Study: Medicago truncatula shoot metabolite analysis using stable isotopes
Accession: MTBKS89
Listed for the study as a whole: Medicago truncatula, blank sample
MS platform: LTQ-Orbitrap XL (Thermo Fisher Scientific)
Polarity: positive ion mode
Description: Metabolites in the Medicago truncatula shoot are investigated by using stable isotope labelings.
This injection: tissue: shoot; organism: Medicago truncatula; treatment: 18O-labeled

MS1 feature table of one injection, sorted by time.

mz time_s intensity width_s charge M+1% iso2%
335.134 1145 1.2e5 17 1 17 -
259.085 1145 1.2e5 8 - - -
400.218 1145 1.1e5 12 1 22 -
333.166 1147 2.3e5 8 - - -
167.013 1149 3.5e5 39 1 6 -
340.161 1149 2.5e5 12 1 15 14
709.298 1149 1.7e5 10 1 35 53
311.076 1149 1.4e5 8 - - -
707.294 1149 1.3e5 10 1 34 -
392.155 1149 1.3e5 8 - - -
385.045 1149 1.2e5 10 - - -
412.257 1151 3.2e5 8 - - -
410.252 1151 2.7e5 8 1 17 -
125.986 1151 2.7e5 159 - - -
175.148 1151 2.2e5 10 - - -
396.187 1153 4.6e5 8 1 21 11
376.149 1153 4.4e5 10 1 13 -
383.109 1153 3.1e5 10 1 17 -
401.142 1153 2.0e5 8 - - -
523.253 1153 1.7e5 8 - - -
525.257 1153 1.5e5 8 1 21 -
200.041 1153 1.1e5 12 - - -
113.096 1153 1.1e5 8 - - -
381.105 1153 1.1e5 10 - - -
375.188 1155 3.0e5 10 1 17 -
388.255 1155 2.9e5 8 1 18 -
423.180 1157 3.3e5 10 1 17 -
445.162 1157 2.0e5 10 - - -
309.180 1157 1.7e5 14 - - -
293.117 1157 1.1e5 8 - - -
420.180 1159 4.2e5 31 - - -
324.106 1161 6.7e5 8 1 13 -
326.110 1161 5.1e5 8 1 14 23
319.150 1161 4.3e5 8 1 15 -
321.155 1161 3.8e5 8 1 13 24
529.217 1161 3.2e5 8 1 27 -
163.060 1161 2.7e5 8 - - -
191.052 1161 2.4e5 8 - - -
192.054 1161 1.9e5 10 2 18 -
527.213 1161 1.8e5 8 1 19 -
